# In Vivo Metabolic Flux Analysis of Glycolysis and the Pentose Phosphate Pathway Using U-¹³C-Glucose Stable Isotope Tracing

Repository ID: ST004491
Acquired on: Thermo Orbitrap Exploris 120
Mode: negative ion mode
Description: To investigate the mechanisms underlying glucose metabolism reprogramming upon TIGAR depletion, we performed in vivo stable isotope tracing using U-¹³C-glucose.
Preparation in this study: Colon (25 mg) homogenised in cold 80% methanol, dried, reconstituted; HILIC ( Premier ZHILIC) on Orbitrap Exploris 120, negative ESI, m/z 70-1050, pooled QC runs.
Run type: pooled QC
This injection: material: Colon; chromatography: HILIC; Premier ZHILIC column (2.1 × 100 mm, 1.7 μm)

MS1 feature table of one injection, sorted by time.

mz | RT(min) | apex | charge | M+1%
1022.183 | 5.24 | 1.9e5 | - | -
134.047 | 5.24 | 9.5e5 | 1 | 11
665.141 | 5.24 | 8.9e5 | - | -
538.083 | 5.24 | 7.7e5 | - | -
710.058 | 5.24 | 6.9e5 | 1 | 51
691.095 | 5.24 | 4.6e5 | - | -
418.002 | 5.24 | 4.1e5 | - | -
709.059 | 5.24 | 4.0e5 | - | -
1000.201 | 5.24 | 3.4e5 | - | -
144.032 | 5.24 | 3.3e5 | - | -
424.033 | 5.24 | 2.9e5 | - | -
305.045 | 5.24 | 2.6e5 | - | -
286.986 | 5.24 | 2.5e5 | - | -
406.020 | 5.24 | 2.5e5 | - | -
556.094 | 5.24 | 2.5e5 | - | -
444.033 | 5.24 | 2.4e5 | - | -
85.029 | 5.25 | 1.2e6 | - | -
462.995 | 5.25 | 7.0e5 | 1 | 25
101.024 | 5.25 | 6.3e5 | - | -
99.045 | 5.25 | 5.6e5 | - | -
428.059 | 5.25 | 5.5e5 | - | -
461.996 | 5.25 | 3.8e5 | - | -
651.143 | 5.25 | 2.9e5 | 1 | 39
194.906 | 5.26 | 1.5e6 | - | -
231.099 | 5.26 | 5.7e5 | - | -
443.987 | 5.26 | 3.0e5 | - | -
194.997 | 5.26 | 2.0e5 | - | -
432.576 | 5.27 | 6.8e5 | 2 | 29
245.971 | 5.27 | 5.7e5 | - | -
712.289 | 5.27 | 2.8e5 | - | -
421.066 | 5.27 | 2.5e5 | - | -
195.906 | 5.27 | 2.4e5 | - | -
214.048 | 5.27 | 1.9e5 | - | -
304.079 | 5.27 | 9.0e5 | - | -
969.185 | 5.27 | 7.6e5 | 1 | 50
1009.164 | 5.27 | 6.3e5 | 1 | 49
134.895 | 5.27 | 3.2e5 | - | -
354.050 | 5.27 | 2.6e5 | - | -
808.118 | 5.28 | 1.6e6 | 1 | 29
425.080 | 5.28 | 1.1e6 | 1 | 19
335.075 | 5.28 | 7.0e5 | - | -
73.567 | 5.28 | 5.8e5 | - | -
684.083 | 5.28 | 4.3e5 | - | -
719.020 | 5.28 | 3.8e5 | - | -
562.036 | 5.28 | 3.2e5 | - | -
760.078 | 5.28 | 2.3e5 | - | -
744.104 | 5.28 | 2.2e5 | - | -
596.972 | 5.28 | 2.2e5 | - | -
655.994 | 5.28 | 2.0e5 | - | -
232.083 | 5.29 | 8.5e5 | - | -
993.656 | 5.29 | 6.0e5 | 2 | 84
578.009 | 5.29 | 2.3e5 | - | -
339.992 | 5.29 | 2.2e5 | - | -
662.603 | 5.29 | 2.0e5 | - | -
601.077 | 5.29 | 1.9e5 | - | -
595.974 | 5.29 | 1.8e5 | - | -
71.014 | 5.30 | 1.6e6 | - | -
179.884 | 5.30 | 7.3e5 | - | -
176.890 | 5.30 | 3.6e5 | - | -
458.048 | 5.30 | 3.2e5 | - | -
180.883 | 5.30 | 2.8e5 | - | -
379.136 | 5.30 | 2.4e5 | - | -
460.025 | 5.30 | 2.3e5 | - | -
147.030 | 5.30 | 1.5e6 | - | -
253.050 | 5.30 | 1.1e6 | - | -
222.978 | 5.30 | 8.9e5 | - | -
173.009 | 5.30 | 8.7e5 | - | -
194.900 | 5.30 | 7.4e5 | - | -
175.025 | 5.30 | 7.1e5 | - | -
211.910 | 5.30 | 7.0e5 | - | -
321.130 | 5.30 | 6.5e5 | - | -
652.046 | 5.30 | 6.4e5 | - | -
180.900 | 5.30 | 5.0e5 | - | -
135.030 | 5.30 | 4.4e5 | - | -
831.135 | 5.30 | 3.6e5 | - | -
615.154 | 5.30 | 3.2e5 | - | -
943.004 | 5.30 | 3.1e5 | - | -
86.011 | 5.30 | 2.8e5 | - | -
208.916 | 5.30 | 2.7e5 | - | -
218.067 | 5.31 | 1.8e6 | - | -
188.963 | 5.31 | 1.4e6 | - | -
197.895 | 5.31 | 1.4e6 | - | -
290.034 | 5.31 | 1.1e6 | - | -
165.040 | 5.31 | 9.4e5 | - | -
866.074 | 5.31 | 9.1e5 | 1 | 58
168.028 | 5.31 | 6.7e5 | - | -
796.076 | 5.31 | 6.5e5 | - | -
865.074 | 5.31 | 6.4e5 | - | -
376.926 | 5.31 | 6.0e5 | - | -
342.911 | 5.31 | 4.5e5 | - | -
204.051 | 5.31 | 3.9e5 | - | -
198.893 | 5.31 | 3.8e5 | - | -
178.072 | 5.31 | 2.5e5 | - | -
266.939 | 5.31 | 2.3e5 | - | -
212.909 | 5.31 | 2.1e5 | - | -
308.098 | 5.31 | 2.0e5 | - | -
809.157 | 5.32 | 1.2e6 | - | -
262.984 | 5.32 | 9.6e5 | - | -
261.987 | 5.32 | 8.3e5 | - | -
281.984 | 5.32 | 8.2e5 | - | -
243.976 | 5.32 | 6.8e5 | - | -
314.956 | 5.32 | 6.1e5 | - | -
160.038 | 5.32 | 5.6e5 | - | -
687.107 | 5.32 | 4.9e5 | - | -
117.020 | 5.32 | 2.0e5 | - | -
93.021 | 5.32 | 1.7e6 | - | -
245.971 | 5.32 | 1.4e6 | - | -
165.960 | 5.32 | 1.0e6 | - | -
84.991 | 5.32 | 5.3e5 | - | -
735.177 | 5.32 | 4.6e5 | - | -
147.043 | 5.33 | 1.3e6 | - | -
315.081 | 5.33 | 1.3e6 | - | -
351.014 | 5.33 | 1.2e6 | - | -
426.987 | 5.33 | 7.2e5 | - | -
139.981 | 5.33 | 2.6e5 | - | -
477.009 | 5.34 | 1.4e6 | - | -
620.101 | 5.34 | 1.2e6 | - | -
936.147 | 5.34 | 7.7e5 | - | -
363.037 | 5.34 | 7.6e5 | - | -
161.022 | 5.34 | 6.4e5 | - | -
578.124 | 5.34 | 6.4e5 | - | -
133.027 | 5.34 | 6.0e5 | - | -
118.016 | 5.34 | 5.3e5 | - | -
442.072 | 5.34 | 5.3e5 | - | -
96.020 | 5.34 | 4.4e5 | - | -
777.207 | 5.34 | 4.0e5 | - | -
96.970 | 5.34 | 3.4e5 | - | -
336.001 | 5.34 | 1.7e6 | - | -
241.012 | 5.34 | 1.5e6 | - | -
335.003 | 5.34 | 1.3e6 | - | -
145.027 | 5.34 | 6.5e5 | - | -
408.976 | 5.34 | 5.9e5 | - | -
135.042 | 5.34 | 5.6e5 | - | -
80.002 | 5.34 | 5.2e5 | - | -
336.998 | 5.34 | 4.3e5 | - | -
606.760 | 5.34 | 3.5e5 | - | -
878.046 | 5.35 | 1.4e6 | - | -
585.039 | 5.35 | 9.3e5 | - | -
159.030 | 5.35 | 5.6e5 | - | -
272.732 | 5.35 | 3.8e5 | - | -
73.029 | 5.35 | 2.5e5 | - | -
462.993 | 5.36 | 1.6e6 | 1 | 21
461.995 | 5.36 | 9.3e5 | - | -
541.117 | 5.36 | 9.0e5 | - | -
737.038 | 5.36 | 8.5e5 | - | -
287.995 | 5.36 | 5.3e5 | - | -
595.032 | 5.36 | 5.0e5 | - | -
596.031 | 5.36 | 4.1e5 | - | -
114.020 | 5.36 | 1.2e6 | - | -
428.057 | 5.36 | 8.4e5 | - | -
158.939 | 5.36 | 7.3e5 | - | -
307.115 | 5.36 | 6.2e5 | - | -
179.884 | 5.36 | 5.4e5 | - | -
444.032 | 5.36 | 4.6e5 | - | -
446.142 | 5.36 | 4.5e5 | - | -
351.057 | 5.36 | 3.6e5 | - | -
105.019 | 5.36 | 3.1e5 | - | -
113.024 | 5.36 | 2.8e5 | - | -
75.009 | 5.37 | 1.5e6 | - | -
322.982 | 5.37 | 6.9e5 | - | -
72.993 | 5.37 | 2.6e5 | - | -
176.890 | 5.37 | 2.0e5 | - | -
320.987 | 5.38 | 1.8e6 | - | -
288.888 | 5.38 | 1.2e6 | 1 | 14
143.976 | 5.38 | 1.1e6 | - | -
125.965 | 5.38 | 1.1e6 | - | -
287.050 | 5.38 | 9.2e5 | - | -
115.921 | 5.38 | 9.0e5 | - | -
249.966 | 5.38 | 8.6e5 | - | -
231.955 | 5.38 | 6.7e5 | - | -
269.088 | 5.38 | 3.6e5 | - | -
225.099 | 5.38 | 3.6e5 | - | -
406.002 | 5.38 | 3.4e5 | - | -
84.939 | 5.38 | 3.2e5 | - | -
510.942 | 5.38 | 3.1e5 | - | -
511.941 | 5.38 | 2.9e5 | - | -
116.035 | 5.38 | 2.9e5 | - | -
187.072 | 5.38 | 2.5e5 | - | -
259.013 | 5.38 | 2.5e5 | - | -
96.970 | 5.38 | 2.4e5 | - | -
524.958 | 5.38 | 2.3e5 | - | -
359.941 | 5.38 | 2.2e5 | - | -
193.035 | 5.39 | 8.0e5 | - | -
343.967 | 5.39 | 4.8e5 | - | -
342.969 | 5.39 | 3.7e5 | - | -
328.058 | 5.39 | 3.0e5 | - | -
99.926 | 5.39 | 2.9e5 | - | -
358.943 | 5.39 | 2.4e5 | - | -
103.004 | 5.39 | 2.1e5 | - | -
525.956 | 5.39 | 1.8e5 | - | -
272.883 | 5.39 | 3.0e5 | - | -
272.054 | 5.39 | 2.9e5 | - | -
243.062 | 5.40 | 1.1e6 | 1 | 10
274.104 | 5.40 | 7.4e5 | 1 | 17
362.994 | 5.40 | 3.5e5 | - | -
265.083 | 5.40 | 3.0e5 | - | -
361.996 | 5.40 | 2.0e5 | - | -
325.991 | 5.40 | 1.9e5 | - | -
224.924 | 5.40 | 1.9e5 | - | -
614.124 | 5.41 | 1.3e6 | 1 | 26
195.906 | 5.41 | 4.1e5 | - | -
257.078 | 5.41 | 2.6e5 | - | -
312.942 | 5.42 | 2.0e5 | - | -
200.056 | 5.42 | 1.7e6 | 1 | 10
504.077 | 5.42 | 4.7e5 | 1 | 16
636.199 | 5.42 | 3.4e5 | 1 | 27
156.067 | 5.42 | 2.9e5 | - | -
341.109 | 5.42 | 2.8e5 | - | -
105.019 | 5.43 | 5.6e5 | - | -
548.059 | 5.43 | 4.2e5 | - | -
425.569 | 5.43 | 2.9e5 | 2 | 34
511.986 | 5.43 | 2.8e5 | - | -
231.099 | 5.43 | 2.6e5 | - | -
478.049 | 5.43 | 1.8e5 | - | -
377.113 | 5.44 | 4.8e5 | 1 | 15
827.197 | 5.44 | 4.4e5 | 1 | 49
382.995 | 5.44 | 3.8e5 | - | -
170.046 | 5.45 | 1.8e6 | 1 | 8
144.067 | 5.45 | 6.8e5 | - | -
401.006 | 5.45 | 5.8e5 | 1 | 14
439.967 | 5.45 | 4.4e5 | 1 | 25
420.959 | 5.45 | 4.3e5 | - | -
512.984 | 5.45 | 3.4e5 | 1 | 50
500.931 | 5.45 | 3.2e5 | 1 | 25
515.055 | 5.45 | 3.2e5 | - | -
669.046 | 5.45 | 2.7e5 | - | -
630.112 | 5.45 | 2.4e5 | 1 | 30
360.984 | 5.45 | 2.2e5 | - | -
253.050 | 5.45 | 7.3e5 | 1 | 8
345.010 | 5.45 | 6.2e5 | - | -
333.059 | 5.45 | 2.8e5 | - | -
438.969 | 5.45 | 2.7e5 | - | -
239.034 | 5.46 | 6.9e5 | 1 | 5
334.126 | 5.46 | 6.1e5 | 1 | 15
304.115 | 5.47 | 4.4e5 | - | -
201.025 | 5.48 | 5.2e5 | - | -
351.120 | 5.48 | 1.9e5 | 1 | 22
112.040 | 5.49 | 5.8e5 | - | -
271.972 | 5.49 | 3.0e5 | - | -
211.966 | 5.49 | 2.1e5 | - | -
371.071 | 5.49 | 1.9e5 | - | -
93.021 | 5.49 | 9.4e5 | - | -
135.042 | 5.49 | 3.3e5 | - | -
160.038 | 5.49 | 3.1e5 | - | -
190.986 | 5.49 | 2.3e5 | - | -
84.991 | 5.49 | 2.1e5 | - | -
119.024 | 5.49 | 2.1e5 | - | -
116.072 | 5.49 | 2.0e5 | - | -
133.027 | 5.49 | 2.0e5 | - | -
144.032 | 5.49 | 1.9e5 | - | -
217.003 | 5.50 | 4.0e5 | - | -
277.000 | 5.50 | 3.5e5 | - | -
145.027 | 5.50 | 3.3e5 | - | -
161.022 | 5.50 | 3.1e5 | - | -
142.051 | 5.50 | 2.6e5 | - | -
276.002 | 5.50 | 2.6e5 | - | -
182.043 | 5.50 | 2.5e5 | - | -
118.016 | 5.50 | 2.5e5 | - | -
96.020 | 5.50 | 2.3e5 | - | -
80.002 | 5.50 | 2.2e5 | - | -
121.016 | 5.50 | 2.0e5 | - | -
146.035 | 5.50 | 1.9e5 | - | -
198.017 | 5.50 | 1.8e5 | - | -
382.100 | 5.51 | 8.4e5 | 1 | 20
337.078 | 5.52 | 8.8e5 | 1 | 14
141.017 | 5.52 | 6.9e5 | - | -
117.929 | 5.52 | 3.5e5 | - | -
441.203 | 5.52 | 2.0e5 | - | -
333.059 | 5.52 | 2.5e5 | - | -
161.045 | 5.52 | 2.1e5 | - | -
200.950 | 5.53 | 9.1e5 | - | -
117.019 | 5.53 | 8.2e5 | - | -
191.984 | 5.53 | 5.9e5 | - | -
134.895 | 5.53 | 5.8e5 | - | -
323.146 | 5.53 | 3.2e5 | - | -
156.960 | 5.53 | 2.8e5 | - | -
226.929 | 5.53 | 2.0e5 | - | -
136.892 | 5.53 | 2.0e5 | - | -
111.020 | 5.53 | 2.0e5 | - | -
663.048 | 5.54 | 9.3e5 | 1 | 30
422.954 | 5.54 | 3.3e5 | - | -
244.939 | 5.54 | 2.1e5 | - | -
391.032 | 5.55 | 1.7e6 | 1 | 18
409.043 | 5.55 | 1.3e6 | - | -
628.056 | 5.55 | 1.2e6 | 1 | 21
348.909 | 5.55 | 1.2e6 | 1 | 22
634.534 | 5.55 | 7.9e5 | 2 | 77
662.994 | 5.55 | 6.0e5 | 1 | 55
644.029 | 5.55 | 5.5e5 | 1 | 29
634.034 | 5.55 | 5.1e5 | - | -
217.016 | 5.55 | 3.5e5 | - | -
834.006 | 5.55 | 3.3e5 | - | -
495.043 | 5.55 | 3.1e5 | - | -
509.091 | 5.55 | 2.6e5 | - | -
176.890 | 5.55 | 2.1e5 | - | -
210.910 | 5.55 | 1.8e5 | - | -
366.966 | 5.55 | 1.7e6 | - | -
705.999 | 5.55 | 1.6e6 | 1 | 32
302.533 | 5.55 | 1.6e6 | 2 | 20
96.970 | 5.55 | 1.4e6 | - | -
93.021 | 5.55 | 1.2e6 | - | -
258.038 | 5.55 | 1.2e6 | - | -
234.910 | 5.55 | 1.1e6 | - | -
265.148 | 5.55 | 1.0e6 | - | -
197.895 | 5.55 | 7.3e5 | - | -
494.047 | 5.55 | 6.4e5 | - | -
800.069 | 5.55 | 6.0e5 | 1 | 28
390.036 | 5.55 | 4.6e5 | - | -
835.006 | 5.55 | 4.4e5 | - | -
661.993 | 5.55 | 4.3e5 | - | -
836.006 | 5.55 | 4.0e5 | - | -
212.963 | 5.55 | 3.9e5 | - | -
151.520 | 5.55 | 3.9e5 | - | -
287.945 | 5.55 | 3.8e5 | - | -
816.045 | 5.55 | 3.6e5 | - | -
612.094 | 5.55 | 3.4e5 | - | -
165.040 | 5.55 | 3.3e5 | - | -
408.047 | 5.55 | 3.2e5 | - | -
363.033 | 5.55 | 2.7e5 | - | -
238.969 | 5.55 | 2.4e5 | - | -
365.002 | 5.55 | 2.4e5 | - | -
286.947 | 5.55 | 2.2e5 | - | -
174.016 | 5.55 | 2.2e5 | - | -
282.039 | 5.55 | 1.9e5 | - | -
211.001 | 5.56 | 1.3e6 | - | -
201.071 | 5.56 | 1.3e6 | 1 | 19
328.937 | 5.56 | 1.2e6 | 1 | 20
402.997 | 5.56 | 1.0e6 | - | -
111.020 | 5.56 | 6.9e5 | - | -
303.048 | 5.56 | 6.2e5 | - | -
374.086 | 5.56 | 4.7e5 | - | -
738.117 | 5.56 | 4.3e5 | - | -
253.050 | 5.56 | 4.1e5 | - | -
563.069 | 5.56 | 3.6e5 | - | -
194.900 | 5.56 | 2.9e5 | - | -
330.992 | 5.56 | 2.5e5 | - | -
152.996 | 5.56 | 2.3e5 | - | -
304.115 | 5.56 | 2.1e5 | - | -
346.030 | 5.56 | 2.1e5 | - | -
250.973 | 5.57 | 8.3e5 | - | -
954.121 | 5.57 | 7.9e5 | - | -
179.884 | 5.57 | 4.4e5 | - | -
575.971 | 5.57 | 1.8e5 | - | -
410.047 | 5.57 | 1.7e5 | - | -
314.019 | 5.58 | 1.0e6 | - | -
577.059 | 5.58 | 9.3e5 | - | -
216.945 | 5.58 | 9.1e5 | - | -
210.008 | 5.58 | 3.2e5 | - | -
290.034 | 5.58 | 3.1e5 | - | -
198.934 | 5.58 | 2.3e5 | - | -
93.021 | 5.58 | 1.3e6 | - | -
399.010 | 5.58 | 1.0e6 | - | -
195.992 | 5.58 | 7.9e5 | - | -
364.950 | 5.58 | 6.7e5 | - | -
145.027 | 5.58 | 4.1e5 | - | -
242.034 | 5.58 | 3.4e5 | - | -
382.960 | 5.58 | 3.1e5 | - | -
181.900 | 5.58 | 2.6e5 | - | -
209.030 | 5.58 | 2.5e5 | - | -
111.009 | 5.59 | 1.6e6 | - | -
446.965 | 5.59 | 1.6e6 | 1 | 20
248.957 | 5.59 | 1.1e6 | - | -
152.002 | 5.59 | 9.0e5 | - | -
380.945 | 5.59 | 8.3e5 | - | -
192.900 | 5.59 | 8.0e5 | - | -
369.021 | 5.59 | 5.8e5 | - | -
463.978 | 5.59 | 5.0e5 | 1 | 40
462.981 | 5.59 | 3.9e5 | - | -
384.996 | 5.59 | 3.1e5 | - | -
197.903 | 5.59 | 3.1e5 | - | -
172.001 | 5.59 | 2.3e5 | - | -
717.069 | 5.59 | 1.8e5 | - | -
180.900 | 5.60 | 1.4e6 | - | -
766.108 | 5.60 | 1.3e6 | 1 | 35
179.892 | 5.60 | 1.0e6 | - | -
398.955 | 5.60 | 6.5e5 | - | -
648.096 | 5.60 | 6.2e5 | 1 | 25
266.922 | 5.60 | 5.3e5 | - | -
472.063 | 5.60 | 4.5e5 | - | -
228.957 | 5.60 | 4.0e5 | - | -
220.895 | 5.60 | 3.6e5 | - | -
574.194 | 5.60 | 3.3e5 | 2 | 67
566.027 | 5.60 | 2.9e5 | - | -
361.018 | 5.60 | 2.3e5 | - | -
752.005 | 5.60 | 2.2e5 | - | -
232.895 | 5.60 | 2.0e5 | - | -
154.018 | 5.61 | 9.5e5 | - | -
217.980 | 5.61 | 9.4e5 | - | -
131.035 | 5.61 | 6.4e5 | - | -
80.965 | 5.61 | 5.6e5 | - | -
752.132 | 5.61 | 4.1e5 | 1 | 38
484.054 | 5.61 | 2.7e5 | - | -
174.947 | 5.61 | 2.7e5 | - | -
250.906 | 5.61 | 2.3e5 | - | -
87.045 | 5.61 | 2.1e5 | - | -
79.957 | 5.61 | 2.0e5 | - | -
481.050 | 5.61 | 1.3e6 | 1 | 20
236.971 | 5.61 | 1.2e6 | - | -
239.962 | 5.61 | 7.6e5 | - | -
255.936 | 5.61 | 2.4e5 | - | -
